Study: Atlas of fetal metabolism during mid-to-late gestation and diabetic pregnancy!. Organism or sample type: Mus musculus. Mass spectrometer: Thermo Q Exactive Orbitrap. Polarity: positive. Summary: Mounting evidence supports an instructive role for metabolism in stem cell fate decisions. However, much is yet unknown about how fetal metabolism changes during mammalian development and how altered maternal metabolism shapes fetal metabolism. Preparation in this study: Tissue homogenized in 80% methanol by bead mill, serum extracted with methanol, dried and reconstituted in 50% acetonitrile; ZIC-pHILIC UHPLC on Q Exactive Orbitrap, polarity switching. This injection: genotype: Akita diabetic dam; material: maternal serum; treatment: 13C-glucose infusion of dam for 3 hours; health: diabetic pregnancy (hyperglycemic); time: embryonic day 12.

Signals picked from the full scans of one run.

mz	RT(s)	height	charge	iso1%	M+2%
200.1637	1313	3.9e3	-	-	-
195.9822	1317	5.5e4	-	-	-
212.1292	1317	4.3e4	-	-	-
118.0054	1317	8.2e3	-	-	-
275.9556	1317	8.0e3	-	-	-
332.0520	1317	5.2e3	-	-	-
96.0237	1317	4.8e3	-	-	-
88.0580	1317	4.2e3	-	-	-
251.9771	1320	4.1e4	-	-	-
200.9315	1320	1.7e4	-	-	-
294.0238	1320	1.6e4	-	-	-
139.0289	1320	1.2e4	-	-	-
355.9445	1320	6.9e3	-	-	-
252.9898	1320	6.1e3	-	-	-
253.9661	1320	5.7e3	-	-	-
145.0490	1320	5.3e3	-	-	-
218.9353	1320	4.9e3	-	-	-
155.1425	1320	4.1e3	-	-	-
110.0600	1320	3.9e3	-	-	-
119.0394	1324	1.4e5	-	-	-
174.0003	1324	5.0e4	-	-	-
173.0163	1324	4.9e4	-	-	-
76.0397	1324	2.6e4	-	-	-
155.9896	1324	1.1e4	-	-	-
251.9922	1324	8.4e3	-	-	-
191.1098	1324	6.5e3	-	-	-
147.1010	1324	5.9e3	-	-	-
271.0891	1324	5.7e3	-	-	-
193.1428	1324	4.9e3	-	-	-
285.1985	1324	4.6e3	-	-	-
359.9163	1324	4.4e3	-	-	-
260.9420	1327	8.1e3	-	-	-
308.0895	1327	5.9e3	-	-	-
188.0912	1327	4.7e3	-	-	-
198.1117	1327	4.6e3	-	-	-
157.9999	1327	4.2e3	-	-	-
102.0551	1330	2.5e4	-	-	-
239.0130	1330	6.0e3	-	-	-
148.0599	1330	5.8e3	-	-	-
288.1944	1330	5.7e3	-	-	-
201.1229	1330	5.5e3	-	-	-
118.0725	1330	4.9e3	-	-	-
108.0808	1330	4.8e3	-	-	-
154.0856	1330	4.4e3	-	-	-
498.8444	1330	4.4e3	-	-	-
257.1522	1334	6.0e4	-	-	-
95.0397	1334	1.5e4	-	-	-
352.9698	1334	1.2e4	-	-	-
210.0604	1334	7.8e3	-	-	-
190.1432	1334	7.6e3	-	-	-
84.0447	1334	6.0e3	-	-	-
447.9235	1334	5.6e3	-	-	-
199.0133	1334	5.0e3	-	-	-
349.0660	1334	4.0e3	-	-	-
213.1839	1334	3.7e3	-	-	-
351.9357	1337	7.8e4	1	13	-
121.0186	1337	2.9e4	-	-	-
145.0183	1337	2.6e4	-	-	-
163.0288	1337	2.4e4	-	-	-
311.9434	1337	1.7e4	-	-	-
274.9583	1337	1.3e4	-	-	-
471.8814	1337	9.2e3	-	-	-
347.9644	1337	6.2e3	-	-	-
336.9508	1337	5.4e3	-	-	-
191.1271	1337	5.3e3	-	-	-
211.9565	1337	4.6e3	-	-	-
346.9804	1341	6.5e4	1	16	11
274.9929	1341	5.4e4	-	-	-
212.0141	1341	3.6e4	-	-	-
269.0034	1341	3.6e4	-	-	-
195.9765	1341	3.0e4	-	-	-
156.0022	1341	2.0e4	-	-	-
162.0448	1341	1.2e4	-	-	-
221.0161	1341	1.1e4	-	-	-
450.0085	1341	1.0e4	-	-	-
334.9595	1341	8.6e3	-	-	-
138.0700	1341	7.4e3	-	-	-
164.0240	1341	6.4e3	-	-	-
101.0598	1341	6.3e3	-	-	-
445.0532	1341	6.2e3	-	-	-
295.9657	1341	5.8e3	-	-	-
188.0238	1341	5.8e3	-	-	-
466.9259	1341	5.8e3	-	-	-
177.0853	1341	5.0e3	-	-	-
145.0854	1341	4.8e3	-	-	-
415.9120	1341	4.7e3	-	-	-
277.9681	1344	8.9e3	-	-	-
191.0268	1344	8.1e3	-	-	-
129.0655	1344	4.8e3	-	-	-
239.1480	1344	4.7e3	-	-	-
178.9555	1344	4.6e3	-	-	-
113.0960	1344	4.1e3	-	-	-
212.0767	1348	1.0e4	-	-	-
212.1173	1348	8.6e3	-	-	-
186.1231	1348	5.4e3	-	-	-
171.1727	1348	4.4e3	-	-	-
124.0391	1348	4.2e3	-	-	-
212.1783	1351	2.9e4	-	-	-
138.0545	1351	5.7e3	-	-	-
196.1172	1351	4.7e3	-	-	-
279.0921	1351	4.4e3	-	-	-
224.0747	1354	6.3e3	-	-	-
352.9188	1358	9.2e3	-	-	-
182.0283	1358	8.7e3	-	-	-
141.1269	1358	4.3e3	-	-	-
189.1222	1358	4.1e3	-	-	-
178.9923	1361	5.3e3	-	-	-
139.9817	1361	4.3e3	-	-	-
256.0578	1365	5.6e4	-	-	-
166.9744	1365	1.9e4	-	-	-
198.0964	1365	1.3e4	-	-	-
212.1359	1365	1.1e4	-	-	-
146.9251	1365	6.9e3	-	-	-
226.0968	1365	6.3e3	-	-	-
452.8785	1368	2.8e4	-	-	-
212.0325	1368	2.2e4	-	-	-
296.0502	1368	1.5e4	-	-	-
536.8605	1368	1.2e4	-	-	-
340.0399	1368	1.1e4	-	-	-
140.9586	1368	9.7e3	-	-	-
215.0756	1368	8.2e3	-	-	-
318.9374	1371	3.0e4	-	-	-
423.2472	1371	2.8e4	-	-	-
339.2628	1371	2.6e4	-	-	-
293.2211	1371	2.4e4	-	-	-
262.2367	1371	2.3e4	-	-	-
316.2832	1371	2.2e4	-	-	-
438.3769	1371	2.0e4	-	-	-
545.9963	1371	1.8e4	-	-	-
428.2737	1371	1.5e4	-	-	-
328.2008	1371	1.3e4	-	-	-
212.1079	1371	1.3e4	-	-	-
218.9355	1371	1.1e4	-	-	-
129.0907	1371	1.0e4	-	-	-
279.1580	1375	2.3e5	1	19	-
290.2678	1375	1.9e5	1	18	-
432.2363	1375	1.8e5	1	25	-
400.2425	1375	1.7e5	-	-	-
278.2104	1375	1.5e5	1	18	-
415.2097	1375	9.1e4	1	23	-
295.2368	1375	7.5e4	-	-	-
383.2160	1375	6.9e4	1	23	-
117.0698	1375	6.8e4	-	-	-
296.2572	1375	6.0e4	-	-	-
304.2469	1375	5.1e4	-	-	-
258.2417	1375	4.5e4	-	-	-
288.2521	1375	3.8e4	-	-	-
332.2780	1375	3.6e4	-	-	-
406.2207	1375	3.5e4	-	-	-
223.0957	1375	3.3e4	-	-	-
318.2989	1375	3.3e4	-	-	-
375.9355	1375	3.0e4	-	-	-
244.2261	1375	3.0e4	-	-	-
315.2516	1375	2.9e4	-	-	-
405.1977	1375	2.8e4	-	-	-
313.9819	1375	2.8e4	-	-	-
330.2161	1375	2.8e4	-	-	-
258.2054	1375	2.8e4	-	-	-
213.0936	1375	2.7e4	-	-	-
267.2056	1375	2.6e4	-	-	-
200.1639	1375	2.6e4	-	-	-
297.1586	1375	2.5e4	-	-	-
370.2320	1375	2.2e4	-	-	-
216.1952	1375	2.2e4	-	-	-
350.3250	1375	2.1e4	-	-	-
246.1955	1375	2.1e4	-	-	-
310.2363	1375	2.0e4	-	-	-
394.3511	1375	2.0e4	-	-	-
230.2106	1375	1.9e4	-	-	-
306.2990	1375	1.9e4	-	-	-
310.2000	1375	1.9e4	-	-	-
353.2054	1375	1.8e4	-	-	-
257.2212	1375	1.7e4	-	-	-
313.1889	1375	1.7e4	-	-	-
162.1120	1375	1.7e4	-	-	-
212.1638	1375	1.6e4	-	-	-
316.1868	1375	1.4e4	-	-	-
255.2309	1375	1.4e4	-	-	-
315.1480	1375	1.4e4	-	-	-
177.1267	1375	1.4e4	-	-	-
240.1951	1375	1.3e4	-	-	-
482.4030	1375	1.2e4	-	-	-
358.1998	1375	1.2e4	-	-	-
299.2569	1375	1.1e4	-	-	-
287.2205	1375	1.1e4	-	-	-
294.2052	1375	1.1e4	-	-	-
223.1684	1375	1.0e4	-	-	-
541.0413	1375	1.0e4	-	-	-
188.1640	1375	9.8e3	-	-	-
335.1562	1375	9.4e3	-	-	-
179.1060	1375	8.9e3	-	-	-
228.1950	1378	2.5e5	1	14	-
238.1792	1378	9.8e4	1	17	-
250.1793	1378	8.1e4	1	17	-
224.2001	1378	6.7e4	-	-	-
212.0118	1378	4.8e4	-	-	-
272.2573	1378	4.6e4	-	-	-
212.0612	1378	4.6e4	-	-	-
330.1685	1378	4.5e4	1	22	-
212.1262	1378	4.1e4	-	-	-
